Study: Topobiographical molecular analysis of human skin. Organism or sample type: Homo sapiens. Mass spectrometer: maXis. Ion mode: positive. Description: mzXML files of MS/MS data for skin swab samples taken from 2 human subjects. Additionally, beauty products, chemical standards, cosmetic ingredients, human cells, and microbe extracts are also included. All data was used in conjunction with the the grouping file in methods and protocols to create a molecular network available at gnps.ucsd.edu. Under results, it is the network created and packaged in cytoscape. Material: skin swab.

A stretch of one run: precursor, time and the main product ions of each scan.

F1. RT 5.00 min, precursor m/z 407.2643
m/z (Th);rel_int
405.1817;0.22
389.2432;1.00
375.1823;0.19
372.2804;0.19
365.1364;0.18
343.1950;0.18
320.7990;0.19
291.1895;0.22
288.1271;0.21
257.0757;0.26
235.0987;0.19
229.1435;0.30
215.1784;0.20
208.1209;0.20
173.0940;0.20
167.0682;0.18
121.0388;0.41
107.0842;0.19

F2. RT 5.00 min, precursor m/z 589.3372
m/z (Th);rel_int
572.3107;0.15
571.3104;0.52
554.3024;0.27
553.3000;0.43
535.2905;0.20
416.2375;0.16
415.2326;0.59
403.2201;0.10
402.2165;0.30
401.2166;1.00
397.2224;0.16
383.2054;0.38
228.1318;0.10
227.1268;0.48
213.1127;0.27
189.1132;0.10
153.0897;0.14
125.0964;0.14

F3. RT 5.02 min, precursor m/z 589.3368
m/z (Th);rel_int
572.3116;0.17
571.3093;0.52
554.3016;0.13
553.2980;0.46
535.2878;0.09
416.2333;0.17
415.2319;0.44
403.2201;0.10
402.2216;0.25
401.2173;1.00
397.2206;0.19
383.2057;0.40
245.1370;0.09
228.1303;0.11
227.1286;0.65
213.1118;0.34
171.0986;0.10
97.1032;0.13

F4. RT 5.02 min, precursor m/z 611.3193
m/z (Th);rel_int
609.3139;0.72
598.8255;0.62
579.3844;0.85
577.3842;0.62
468.9600;0.83
453.2238;0.62
407.2453;0.65
403.2250;0.68
370.0739;0.62
345.0944;0.65
337.1057;1.00
295.1535;0.62
229.0991;0.65
213.1157;0.78
199.1193;0.68
179.1147;0.70
146.0968;0.68
135.1149;0.62

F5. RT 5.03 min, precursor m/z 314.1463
m/z (Th);rel_int
312.1441;0.08
295.2271;0.10
293.1503;0.07
289.0998;0.12
286.1561;0.09
277.2101;0.11
263.1165;0.08
263.0811;0.10
245.0684;0.10
153.0236;0.07
152.0659;0.08
149.0597;1.00
125.0618;0.09
111.0814;0.07
109.1017;0.07
105.0835;0.08
105.0333;0.31
91.0502;0.07

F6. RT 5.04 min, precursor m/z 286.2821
m/z (Th);rel_int
278.2173;0.03
270.1909;0.05
269.3223;0.03
269.2660;0.22
268.2628;1.00
266.1666;0.03
251.2499;0.04
251.2024;0.03
250.2533;0.11
239.2631;0.04
238.2525;0.14
233.2093;0.03
231.1371;0.03
211.1059;0.04
201.1906;0.03
197.1895;0.08
189.0871;0.03
120.0894;0.03

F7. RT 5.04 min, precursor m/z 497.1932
m/z (Th);rel_int
495.2936;0.44
495.2538;0.61
487.3099;0.44
481.3062;0.59
463.3124;0.56
395.2894;0.39
388.1786;0.39
368.2555;0.39
353.1071;0.45
338.2477;0.47
264.0753;0.37
261.1078;1.00
250.2139;0.39
197.0653;0.39
161.1314;0.37
145.0994;0.41
109.1017;0.59
107.0862;0.37

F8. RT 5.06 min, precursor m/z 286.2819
m/z (Th);rel_int
270.2760;0.07
269.2659;0.34
268.2637;1.00
250.2508;0.11
245.1762;0.07
239.2476;0.10
238.2507;0.11
233.2246;0.07
163.1188;0.07
155.0768;0.08
131.0826;0.06
115.0772;0.06
111.1191;0.06
109.1021;0.07
107.0883;0.06
105.0672;0.07
97.0676;0.06
95.0864;0.07

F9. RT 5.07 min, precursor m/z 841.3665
m/z (Th);rel_int
839.4066;0.76
838.3870;0.69
747.9715;0.60
701.3228;0.78
659.8531;0.60
640.2863;0.64
601.2674;0.62
512.3154;0.60
481.2231;0.93
476.0347;0.60
455.8773;0.64
279.1736;0.67
267.1601;0.62
221.1345;0.62
192.0954;0.60
163.0760;0.58
119.0893;0.96
115.0547;1.00

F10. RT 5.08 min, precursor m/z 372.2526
m/z (Th);rel_int
369.3246;0.07
358.2170;0.17
357.2141;0.32
356.2125;1.00
341.2308;0.07
341.1860;0.22
340.1786;0.19
339.2154;0.08
329.1986;0.10
328.1952;0.12
315.1900;0.07
314.1636;0.08
284.1304;0.11
255.2540;0.12
254.2498;0.12
236.1311;0.09
214.1675;0.07
201.1190;0.07

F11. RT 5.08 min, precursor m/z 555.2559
m/z (Th);rel_int
553.3381;0.79
541.3644;0.66
503.3411;0.53
495.2334;0.74
455.2634;0.72
418.7118;0.51
405.1656;0.57
392.6650;0.60
392.1845;0.49
351.2155;0.49
291.1894;0.77
273.1205;0.53
227.1318;0.49
185.1328;0.66
139.0512;0.60
131.0862;1.00
105.0713;0.64
91.0521;0.53

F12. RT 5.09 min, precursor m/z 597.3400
m/z (Th);rel_int
595.3409;1.00
481.2282;0.14
438.2177;0.12
389.8844;0.12
389.2421;0.19
355.1574;0.12
339.1807;0.12
337.1089;0.15
309.1758;0.12
309.0884;0.12
288.1202;0.12
241.1055;0.12
239.1552;0.13
226.1734;0.12
215.1038;0.14
125.0951;0.23
121.1003;0.12
105.0712;0.13

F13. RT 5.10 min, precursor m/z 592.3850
m/z (Th);rel_int
576.3405;0.18
575.3414;0.31
558.3353;0.32
557.3316;0.68
540.3158;0.12
539.3207;0.33
416.2345;0.15
415.2329;0.72
387.2379;1.00
370.2317;0.17
369.2263;0.32
337.1008;0.16
313.1925;0.17
245.1388;0.25
227.1275;0.52
125.0962;0.45
121.1056;0.13
107.0848;0.14

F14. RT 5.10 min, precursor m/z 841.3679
m/z (Th);rel_int
839.3241;0.71
837.3853;0.57
481.2284;0.82
421.2098;0.63
418.1301;0.59
405.2509;0.51
365.2056;0.55
280.1740;0.61
229.1200;0.51
193.0990;0.78
191.1046;0.57
183.1242;0.57
179.0826;1.00
174.0211;0.49
157.1029;0.96
131.0839;0.88
129.0675;0.86
107.0492;0.63

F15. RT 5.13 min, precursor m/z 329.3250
m/z (Th);rel_int
313.2128;0.04
311.2209;0.04
295.2251;0.06
269.2656;0.22
268.2638;1.00
267.1763;0.04
247.1351;0.05
245.1045;0.06
191.1184;0.04
189.1691;0.05
173.1148;0.04
149.0585;0.38
147.1199;0.05
139.0723;0.05
120.9997;0.05
107.0889;0.05
105.0342;0.10
95.0856;0.06

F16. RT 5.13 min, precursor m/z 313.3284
m/z (Th);rel_int
294.0429;0.10
293.1197;0.10
279.2306;0.19
277.2107;0.14
269.2721;0.14
268.2621;0.81
236.1057;0.09
231.0283;0.10
217.0841;0.10
209.1547;0.10
209.1191;0.09
174.0998;0.09
150.0637;0.14
149.0607;1.00
131.0871;0.09
127.1119;0.10
106.0395;0.10
105.0331;0.18

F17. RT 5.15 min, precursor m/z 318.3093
m/z (Th);rel_int
316.3205;1.00
316.2321;0.06
316.1933;0.06
301.2915;0.20
300.2878;0.34
283.2818;0.11
283.1974;0.06
282.2766;0.29
281.2301;0.07
265.2574;0.06
262.1886;0.06
259.1711;0.06
252.2762;0.06
214.1501;0.06
213.0778;0.06
174.1025;0.06
150.0624;0.13
106.0910;0.14

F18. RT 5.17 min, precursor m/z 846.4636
m/z (Th);rel_int
438.1928;0.06
437.1924;0.69
434.2426;0.03
434.1836;0.03
433.2374;0.06
432.2384;0.17
417.2115;0.05
416.2155;0.26
415.2116;1.00
281.1391;0.06
177.0901;0.02
173.0939;0.02
136.0805;0.02
135.0808;0.19
120.0896;0.02
119.0856;0.35
107.0861;0.04

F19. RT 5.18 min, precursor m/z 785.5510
m/z (Th);rel_int
782.4327;0.07
695.3172;0.07
621.1822;0.07
490.7701;0.07
437.1945;0.14
435.1879;0.08
434.1776;0.07
373.3296;0.11
372.3318;0.32
371.3273;0.45
282.1343;0.07
269.2654;0.35
268.2625;1.00
267.0723;0.07
247.0913;0.07
227.1703;0.07
157.0862;0.06
91.0521;0.06

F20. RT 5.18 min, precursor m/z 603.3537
m/z (Th);rel_int
587.3339;0.05
586.3291;0.12
585.3277;0.33
568.3204;0.15
567.3157;0.37
550.3069;0.04
549.3071;0.05
417.2387;0.05
416.2345;0.23
415.2320;1.00
398.2256;0.10
397.2231;0.35
379.2139;0.04
245.1390;0.04
228.1304;0.10
227.1274;0.43
125.0961;0.07
97.1005;0.04

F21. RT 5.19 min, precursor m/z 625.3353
m/z (Th);rel_int
623.3282;0.11
587.3312;0.13
569.3235;0.10
464.7754;0.11
417.2375;0.11
416.2270;0.14
398.2178;0.12
338.1044;0.38
337.2341;0.14
337.1031;1.00
335.2173;0.17
310.2343;0.20
253.1472;0.10
227.1237;0.17
211.0937;0.14
149.0651;0.10
125.0957;0.18
109.0684;0.10

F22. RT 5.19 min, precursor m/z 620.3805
m/z (Th);rel_int
620.3727;0.08
605.3416;0.07
603.3337;0.14
587.3290;0.07
586.3307;0.19
585.3251;0.73
568.3150;0.08
567.3160;0.39
433.2473;0.07
416.2318;0.17
415.2317;1.00
398.2266;0.12
397.2223;0.43
337.1031;0.27
228.1283;0.12
227.1261;0.48
153.0893;0.09
125.0955;0.11

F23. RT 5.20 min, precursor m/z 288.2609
m/z (Th);rel_int
284.2790;0.03
270.2749;0.12
270.2423;0.13
255.1283;0.03
248.0078;0.03
228.2034;0.14
227.2008;0.27
227.1163;0.03
185.0868;0.04
157.0912;0.03
153.1195;0.04
139.0019;0.03
127.0417;0.03
123.1150;0.04
109.1084;0.03
107.0888;0.09
106.0862;1.00
88.0748;0.06

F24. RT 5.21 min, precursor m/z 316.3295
m/z (Th);rel_int
314.2023;0.09
305.1546;0.10
269.2651;0.11
263.2326;0.12
255.1283;0.15
214.1063;0.10
190.0945;0.09
189.1171;0.08
189.0406;0.09
181.0168;0.08
165.0926;0.08
155.1015;0.08
150.0640;0.15
149.0611;1.00
143.1034;0.09
106.0870;0.19
105.0328;0.27
95.0856;0.09

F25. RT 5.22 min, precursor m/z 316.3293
m/z (Th);rel_int
314.8052;0.09
313.2092;0.10
300.2977;0.09
280.2339;0.08
279.1998;0.09
269.2755;0.16
263.1777;0.10
251.1267;0.08
239.0537;0.08
228.1182;0.09
209.0828;0.08
180.1485;0.09
151.1479;0.08
149.0592;1.00
106.0894;0.08
106.0341;0.15
105.0343;0.40
93.0676;0.08

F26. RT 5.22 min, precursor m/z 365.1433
m/z (Th);rel_int
362.3227;0.33
346.6768;0.22
344.3056;0.39
322.2105;0.23
301.1045;0.22
275.2015;1.00
274.1498;0.24
273.1533;0.24
263.1229;0.20
249.7675;0.23
249.1017;0.20
245.1106;0.21
243.0978;0.45
207.1353;0.20
161.0103;0.21
111.1191;0.20
105.0345;0.24
97.0695;0.25

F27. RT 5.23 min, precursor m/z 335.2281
m/z (Th);rel_int
333.2040;0.51
333.1760;0.51
304.1620;0.54
301.1873;0.56
275.2010;0.51
257.2010;0.63
254.0211;0.63
237.0475;0.59
235.1340;0.63
234.1636;0.73
233.1090;0.66
221.1159;0.54
211.1289;0.59
181.0864;0.61
161.0582;0.49
150.0639;0.95
149.9841;0.51
105.0336;1.00

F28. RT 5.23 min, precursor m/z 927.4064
m/z (Th);rel_int
925.4069;0.29
925.0261;0.20
924.0123;0.65
923.0110;1.00
789.9897;0.24
627.2700;0.35
566.9521;0.37
566.0085;0.23
321.9279;0.25
320.9163;0.25
305.1858;0.31
287.1794;0.20
245.1293;0.22
232.1205;0.33
199.0968;0.20
158.0984;0.21
155.0643;0.21
143.0858;0.26

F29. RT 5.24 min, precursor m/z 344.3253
m/z (Th);rel_int
327.3046;0.07
326.3041;0.18
309.2935;0.24
308.2945;1.00
306.2766;0.09
291.2679;0.13
290.2832;0.05
278.2845;0.22
242.2485;0.09
237.2174;0.06
210.1336;0.05
207.2127;0.06
164.0782;0.22
163.0759;0.94
139.1145;0.05
109.1027;0.05
106.0379;0.06
105.0336;0.48

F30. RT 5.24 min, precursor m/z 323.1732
m/z (Th);rel_int
321.2492;0.09
321.2015;0.37
321.1094;1.00
290.1454;0.07
285.2754;0.08
269.1145;0.10
266.2542;0.06
246.0674;0.06
243.0960;0.08
187.0741;0.06
177.0903;0.18
176.0828;0.21
147.0813;0.06
128.0638;0.06
127.0575;0.06
119.0850;0.06
117.0685;0.09
116.0561;0.06

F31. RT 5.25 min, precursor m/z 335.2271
m/z (Th);rel_int
333.2894;0.45
333.2006;0.76
319.1878;0.45
302.1994;0.45
301.2106;0.80
300.1911;0.51
279.1254;0.47
277.0646;0.43
263.0785;0.57
225.1163;0.55
211.1089;0.71
186.1189;0.43
176.0756;0.45
150.0623;1.00
149.0595;0.90
133.0888;0.51
113.0937;0.45
106.0354;0.43

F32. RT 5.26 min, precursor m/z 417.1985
m/z (Th);rel_int
415.0764;0.24
409.1978;0.26
406.2470;0.22
363.3313;0.21
360.2416;0.20
338.1309;0.23
311.1264;0.21
294.1147;0.19
286.1193;0.20
206.1637;0.21
174.9851;0.21
147.0621;0.22
136.0837;0.20
127.9893;0.23
121.0698;0.23
119.0851;1.00
112.0264;0.21
102.0586;0.24

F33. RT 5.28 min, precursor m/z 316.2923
m/z (Th);rel_int
299.3236;0.14
298.2788;0.11
280.9234;0.07
279.1942;0.07
278.2173;0.11
259.1678;0.08
256.2633;0.07
256.2321;0.09
255.2307;1.00
157.0863;0.07
152.9990;0.07
150.0640;0.16
149.0603;0.88
147.9893;0.08
125.0129;0.07
106.0865;0.56
106.0385;0.13
105.0325;0.42

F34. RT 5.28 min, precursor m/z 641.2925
m/z (Th);rel_int
639.3721;0.65
639.3287;1.00
639.2921;0.49
638.3301;0.56
626.3896;0.54
447.2730;0.46
401.2570;0.44
376.9866;0.44
337.0969;0.53
336.2177;0.46
332.1525;0.61
326.1490;0.46
281.7471;0.44
212.1558;0.46
200.1502;0.81
199.1501;0.47
142.1229;0.47
142.0747;0.44

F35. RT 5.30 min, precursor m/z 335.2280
m/z (Th);rel_int
319.2269;0.22
297.0577;0.21
281.0935;0.20
239.1461;0.21
229.1555;0.20
215.0239;0.22
195.0998;0.24
189.1309;0.21
187.0586;0.25
171.1013;0.20
150.0621;0.52
149.0602;1.00
147.1143;0.21
146.0992;0.20
123.1195;0.20
113.0726;0.23
105.0313;0.32
95.0817;0.23

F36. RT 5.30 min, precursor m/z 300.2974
m/z (Th);rel_int
284.2814;0.04
283.2811;0.24
282.2787;1.00
264.2679;0.06
257.2394;0.03
253.2698;0.05
252.2677;0.12
249.1773;0.02
191.1802;0.02
123.1162;0.03

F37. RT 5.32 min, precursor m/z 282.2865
m/z (Th);rel_int
280.2275;0.23
266.1505;0.32
265.2534;0.24
264.2720;0.43
263.2102;0.23
258.0745;0.27
257.0725;0.26
253.2639;0.24
252.2716;1.00
243.2312;0.23
234.2307;0.24
222.0335;0.26
197.0152;0.30
175.0746;0.24
157.1013;0.27
150.1377;0.23
137.0958;0.24
133.0980;0.27

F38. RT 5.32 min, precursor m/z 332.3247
m/z (Th);rel_int
330.3113;0.05
325.1618;0.06
323.2323;0.05
321.6721;0.06
315.1219;0.07
314.2484;0.06
310.1627;0.06
295.1931;0.08
256.0789;0.06
240.1280;0.06
239.2314;0.06
195.1370;0.08
171.0883;0.07
151.0600;0.05
150.0632;0.18
149.0592;1.00
129.0667;0.05
105.0338;0.12

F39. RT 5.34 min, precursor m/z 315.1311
m/z (Th);rel_int
249.0706;0.04
245.2305;0.07
244.1127;0.04
237.9670;0.04
227.0895;0.03
211.1147;0.04
189.1118;0.04
175.1430;0.03
170.0574;0.04
169.0736;0.03
155.1387;0.04
151.0595;0.04
150.0637;0.14
149.0602;1.00
125.1301;0.07
106.0825;0.06
106.0361;0.06
105.0339;0.22

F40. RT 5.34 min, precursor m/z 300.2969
m/z (Th);rel_int
300.2928;0.07
289.2048;0.07
286.2706;0.07
285.2758;0.07
284.2919;0.06
283.2810;0.25
282.2793;1.00
264.2683;0.08
261.1017;0.10
257.2450;0.13
252.2664;0.15
239.2354;0.07
219.1161;0.06
163.0760;0.07
123.1151;0.06
111.1181;0.06
105.0713;0.06
97.0676;0.06

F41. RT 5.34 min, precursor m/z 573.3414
m/z (Th);rel_int
557.3276;0.11
555.3193;0.18
541.3416;0.09
537.3314;0.10
400.2343;0.13
387.2337;0.11
385.2152;0.22
383.2148;0.09
339.1004;0.09
338.1057;0.26
337.1058;1.00
311.1649;0.08
261.1089;0.57
227.1333;0.26
183.1095;0.08
177.0955;0.09
173.1358;0.08
168.1055;0.09

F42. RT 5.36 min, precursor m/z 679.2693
m/z (Th);rel_int
641.3989;0.09
522.1732;0.08
504.2339;0.08
441.7005;0.08
388.6804;0.08
366.1425;0.28
365.2314;0.12
365.1353;1.00
338.1103;0.13
337.1056;0.43
281.0435;0.10
268.8332;0.09
247.1446;0.08
221.1367;0.08
183.1149;0.11
149.0584;0.17
137.0632;0.08
107.0860;0.08

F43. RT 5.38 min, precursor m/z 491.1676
m/z (Th);rel_int
476.1106;0.03
475.1064;0.13
389.0900;0.03
371.0806;0.05
335.0991;0.07
334.0967;1.00
267.0545;0.03
149.0598;0.12
105.0338;0.10

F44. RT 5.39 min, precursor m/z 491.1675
m/z (Th);rel_int
476.1100;0.03
475.1058;0.14
389.0885;0.02
371.0826;0.05
345.0643;0.02
336.0924;0.04
335.0994;0.10
334.0968;1.00
267.0535;0.05
249.0442;0.02
149.0592;0.12
105.0334;0.11

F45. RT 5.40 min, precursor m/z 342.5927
m/z (Th);rel_int
341.0835;0.09
323.2229;0.10
307.2249;0.09
267.0124;0.13
265.0099;0.16
255.1255;0.09
204.9704;0.09
194.9638;0.08
179.0057;0.09
164.0761;0.10
163.0747;1.00
150.9861;0.17
150.0626;0.09
149.0600;0.82
129.0526;0.08
106.0343;0.11
105.0332;0.74
95.0856;0.08

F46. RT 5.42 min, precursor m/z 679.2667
m/z (Th);rel_int
676.4230;0.07
671.8689;0.06
639.3059;0.06
465.3033;0.07
367.1435;0.09
366.1396;0.27
365.1352;1.00
348.1075;0.06
338.1071;0.12
337.1046;0.77
279.0837;0.06
275.0594;0.06
231.0828;0.07
188.1179;0.06
166.0931;0.06
155.1016;0.06
119.0839;0.08
101.0588;0.06

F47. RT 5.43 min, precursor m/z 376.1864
m/z (Th);rel_int
361.1440;0.06
350.1991;0.06
337.0959;0.07
281.2068;0.06
280.0244;0.06
268.1360;0.06
266.1537;0.07
250.0882;0.06
235.1718;0.06
233.1274;0.07
204.0849;0.06
185.0274;0.06
159.1037;0.06
150.0646;0.11
149.0588;1.00
138.0075;0.06
127.1001;0.06
105.0341;0.26

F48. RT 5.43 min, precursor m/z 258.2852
m/z (Th);rel_int
250.1385;0.22
245.1481;0.31
241.2675;0.24
240.2680;1.00
193.0004;0.28
164.0787;0.22
163.0795;0.48
146.0199;0.22
139.1122;0.24
125.0952;0.22
123.0423;0.23
117.0874;0.27
107.0883;0.21
106.0375;0.21
105.0313;0.36
102.0124;0.24
99.1214;0.26
99.0798;0.22

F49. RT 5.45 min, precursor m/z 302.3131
m/z (Th);rel_int
286.2995;0.15
285.2951;0.28
284.2946;1.00
274.2356;0.07
267.2876;0.06
266.2816;0.22
264.2240;0.06
263.1650;0.06
240.2715;0.13
205.1884;0.05
179.1892;0.06
155.1412;0.06
153.1294;0.05
149.1332;0.05
142.9775;0.05
113.0569;0.06
107.0821;0.06
99.0798;0.06

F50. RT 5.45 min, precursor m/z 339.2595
m/z (Th);rel_int
337.1049;1.00

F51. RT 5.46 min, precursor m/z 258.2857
m/z (Th);rel_int
249.1427;0.46
248.0988;0.50
240.2713;0.71
235.1475;0.52
226.1916;0.48
205.1144;0.50
201.1626;0.52
168.0745;0.48
164.0763;0.75
163.8128;0.56
163.0756;0.77
161.1340;0.42
151.1089;0.46
147.1200;0.42
139.0781;0.46
137.0981;0.54
136.1198;0.48
105.0331;1.00

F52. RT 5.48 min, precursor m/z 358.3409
m/z (Th);rel_int
356.1757;0.03
340.3220;0.04
337.2029;0.03
323.3137;0.05
322.3088;0.33
300.2894;0.05
293.1198;0.03
292.2965;0.07
256.2580;0.04
239.2415;0.05
227.2544;0.03
164.0801;0.13
163.0752;1.00
161.0659;0.03
149.0653;0.03
109.0996;0.03
106.0367;0.09
105.0326;0.20

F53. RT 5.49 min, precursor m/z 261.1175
m/z (Th);rel_int
259.2802;1.00
259.1264;0.75
258.2683;0.73
243.2126;0.51
241.1489;0.51
207.1355;0.49
203.1750;0.63
190.0810;0.39
187.1484;0.39
167.8658;0.41
137.1005;0.39
133.1026;0.49
133.0659;0.39
130.0693;0.45
122.0211;0.37
121.1026;0.45
119.0850;0.41
107.0472;0.41

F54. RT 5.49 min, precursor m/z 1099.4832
m/z (Th);rel_int
1097.4089;0.50
1096.4476;0.54
979.4140;0.54
919.4008;0.48
859.3806;1.00
799.3641;0.70
680.3108;0.63
679.3069;0.88
559.2767;0.50
538.2927;0.50
450.3208;0.45
243.1134;0.46
231.1131;0.45
214.1385;0.45
207.1126;0.46
194.1014;0.45
169.1020;0.80
105.0705;0.45

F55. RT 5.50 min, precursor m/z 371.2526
m/z (Th);rel_int
366.2172;0.16
331.0753;0.14
291.2268;0.15
291.1929;0.22
289.1844;0.23
227.1287;0.54
225.1283;0.15
213.1388;0.14
189.1138;0.48
171.1017;0.44
151.1031;0.20
127.1114;0.78
125.0960;1.00
123.1217;0.14
115.0815;0.15
109.0996;0.24
105.0754;0.15
97.1018;0.24

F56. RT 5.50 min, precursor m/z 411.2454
m/z (Th);rel_int
395.1709;0.79
391.2678;0.79
382.0297;0.83
330.6631;0.86
328.2055;0.83
313.2305;0.79
274.0875;0.97
243.1196;0.79
211.1955;0.79
211.0886;0.83
206.1636;0.83
197.1212;0.79
195.1414;0.79
173.1149;0.76
172.1118;0.79
165.0927;1.00
137.1377;0.76
122.0672;0.79

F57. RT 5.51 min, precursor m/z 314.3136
m/z (Th);rel_int
300.6805;0.04
297.2914;0.05
296.2936;0.38
295.2251;0.04
279.2996;0.06
277.2145;0.07
261.0438;0.04
223.1013;0.04
217.1398;0.04
213.9785;0.04
209.1519;0.04
150.0618;0.07
149.0594;1.00
134.9855;0.04
133.1026;0.04
117.0664;0.04
106.0359;0.04
105.0338;0.23

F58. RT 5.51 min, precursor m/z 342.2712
m/z (Th);rel_int
315.1230;0.08
291.2302;0.07
283.2854;0.10
282.2838;0.11
281.2449;0.08
247.1008;0.07
223.1060;0.08
164.0770;0.18
163.9069;0.08
163.0754;1.00
155.1065;0.07
153.0261;0.08
141.9618;0.07
131.0871;0.09
127.1135;0.08
127.0978;0.08
113.1339;0.08
105.0336;0.41

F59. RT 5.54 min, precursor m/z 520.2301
m/z (Th);rel_int
517.3072;0.10
502.3343;0.17
355.6747;0.09
339.2357;0.08
338.1259;0.14
337.1299;0.11
293.1012;0.33
256.1996;0.10
194.0874;0.12
193.0868;0.19
184.0726;1.00
150.0617;0.21
149.0593;0.84
147.0789;0.09
124.9987;0.14
106.0374;0.09
105.0338;0.29
91.0559;0.09

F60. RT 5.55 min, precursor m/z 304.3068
m/z (Th);rel_int
287.1188;0.48
285.2789;0.46
271.1689;0.40
267.1600;0.48
260.0969;0.48
259.2126;0.42
251.1992;0.52
226.2333;0.52
212.2336;1.00
190.9480;0.38
172.9396;0.54
171.0986;0.40
145.1011;0.40
135.1010;0.44
131.0871;0.40
123.0113;0.42
106.0886;0.40
91.0559;0.46

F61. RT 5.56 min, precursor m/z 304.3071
m/z (Th);rel_int
298.8868;1.00
285.2789;0.85
227.0954;0.81
219.1454;0.81
213.2330;0.50
212.2378;0.88
191.1459;0.81
183.1094;0.81
175.9911;0.77
172.9433;0.77
159.1112;0.73
149.0336;0.92
148.1200;0.73
91.0523;0.92

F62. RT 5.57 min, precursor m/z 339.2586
m/z (Th);rel_int
337.2701;0.05
337.2293;0.09
337.1052;1.00
317.2051;0.03
296.2904;0.03
282.1711;0.03
259.1646;0.03
236.0171;0.05
227.1793;0.04
226.2512;0.03
224.1299;0.03
223.0982;0.03
197.0262;0.04
155.0866;0.03
141.9617;0.03
131.9855;0.03
106.0395;0.03
97.0695;0.03

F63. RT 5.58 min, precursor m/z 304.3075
m/z (Th);rel_int
291.1724;0.53
271.1710;0.43
265.2072;0.40
212.2387;0.70
212.1008;0.47
207.1038;0.43
205.0147;0.49
195.0442;0.45
189.1254;0.47
179.1066;0.49
148.0377;0.47
123.0797;0.45
111.9864;0.43
111.0772;0.49
110.0715;0.51
94.9770;0.62
92.0585;0.87
91.0553;1.00

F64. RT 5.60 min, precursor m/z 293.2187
m/z (Th);rel_int
277.2153;0.52
276.2059;0.33
275.2044;0.85
250.2548;0.31
224.1312;0.29
223.1326;1.00
204.0565;0.34
177.1263;0.51
169.1045;0.29
163.1127;0.41
151.1133;0.99
145.1059;0.29
133.0993;0.33
131.0848;0.29
121.1009;0.28
109.1008;0.35
107.0554;0.32
95.0856;0.31

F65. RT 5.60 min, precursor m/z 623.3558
m/z (Th);rel_int
621.3396;0.65
620.3898;0.50
607.3575;0.56
527.7624;0.46
498.2378;0.50
439.2685;0.63
399.2254;1.00
379.1167;0.50
367.0356;0.44
337.1034;0.78
335.2268;0.72
323.0391;0.46
314.3046;0.46
311.1283;0.44
296.2933;0.44
262.1821;0.50
227.1130;0.46
180.0098;0.44

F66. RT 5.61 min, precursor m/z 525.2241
m/z (Th);rel_int
523.3227;0.84
522.3660;0.65
517.0063;0.60
509.3514;0.74
507.3201;0.63
488.3485;0.60
472.3546;0.65
465.2130;0.60
381.2295;1.00
367.2451;0.60
261.1143;0.91
200.1756;0.65
199.1660;0.91
181.1025;0.60
175.1113;0.63
157.0813;0.63
135.1178;0.65
105.0681;0.65

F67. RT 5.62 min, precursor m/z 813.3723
m/z (Th);rel_int
811.4403;0.57
809.4335;0.71
738.0537;0.57
678.8231;0.71
601.7726;0.60
595.3469;0.62
492.2601;0.55
453.2226;0.86
423.2971;0.55
411.2352;0.60
354.8953;0.55
317.2158;0.57
243.0854;0.57
193.1247;0.64
143.0878;1.00
121.1003;0.74
120.0873;0.55
105.0713;0.69

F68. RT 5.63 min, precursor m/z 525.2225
m/z (Th);rel_int
523.3088;0.70
522.3484;0.50
493.7037;0.34
493.3031;0.50
446.6742;0.39
391.1851;0.34
379.1438;0.37
353.1991;0.36
243.0978;0.34
232.1842;0.33
223.1345;0.37
209.1519;0.33
199.1676;1.00
192.0651;0.34
159.0761;0.33
157.0852;0.36
125.0974;0.57
105.0346;0.36

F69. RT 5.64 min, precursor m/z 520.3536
m/z (Th);rel_int
504.3481;0.19
503.3284;0.39
502.3210;0.17
380.7366;0.15
369.1352;0.24
239.1292;0.22
221.1183;0.18
186.0820;0.15
185.0724;0.22
184.0737;0.89
183.0879;0.15
163.0766;0.77
149.0202;0.21
147.1194;0.15
125.0018;0.33
117.0912;0.33
105.0340;0.22
104.1071;1.00

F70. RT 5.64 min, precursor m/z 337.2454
m/z (Th);rel_int
335.2188;1.00
333.7396;0.41
329.2184;0.41
321.2014;0.41
319.2943;0.53
310.1065;0.59
303.1505;0.61
293.2763;0.41
290.1487;0.47
286.1696;0.47
254.1068;0.43
239.1676;0.47
172.9553;0.45
165.9957;0.39
153.0163;0.45
117.0693;0.51
107.0492;0.49
105.0346;0.39

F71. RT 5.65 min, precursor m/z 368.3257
m/z (Th);rel_int
366.2722;0.05
366.1399;0.56
351.2483;0.10
310.2642;0.07
309.2666;0.06
308.2665;0.38
307.2610;1.00
303.2094;0.06
291.1793;0.05
285.1346;0.05
283.1673;0.06
267.1588;0.07
259.2127;0.07
227.0685;0.05
221.1515;0.05
175.1147;0.06
106.0853;0.42
106.0477;0.06

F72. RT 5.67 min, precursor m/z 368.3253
m/z (Th);rel_int
366.1411;1.00
365.1351;0.11
309.1551;0.11
308.2661;0.10
307.2595;0.19
303.2814;0.09
286.1899;0.12
285.2775;0.15
265.0682;0.09
264.1982;0.12
254.1037;0.09
247.0883;0.12
189.1911;0.09
170.1196;0.12
163.0274;0.10
129.9877;0.09
106.0860;0.17
104.0629;0.11

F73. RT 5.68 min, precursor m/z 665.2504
m/z (Th);rel_int
663.3378;0.12
662.3615;0.11
588.3578;0.11
523.3278;0.10
509.2825;0.10
477.2590;0.10
409.1214;0.10
353.1321;0.11
352.1255;0.42
351.1182;1.00
338.1091;0.19
337.1047;0.88
321.2276;0.10
247.1133;0.09
226.0540;0.09
197.0961;0.10
145.0677;0.10
133.0911;0.10

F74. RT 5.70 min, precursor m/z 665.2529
m/z (Th);rel_int
663.3348;0.12
661.3931;0.07
523.6781;0.06
353.0749;0.06
352.1241;0.33
351.1216;1.00
339.1075;0.07
338.1098;0.19
337.1044;0.57
337.0460;0.07
301.1186;0.07
293.2186;0.07
293.1437;0.10
259.0944;0.07
193.1275;0.07
187.1103;0.07
160.1161;0.06
105.0326;0.07
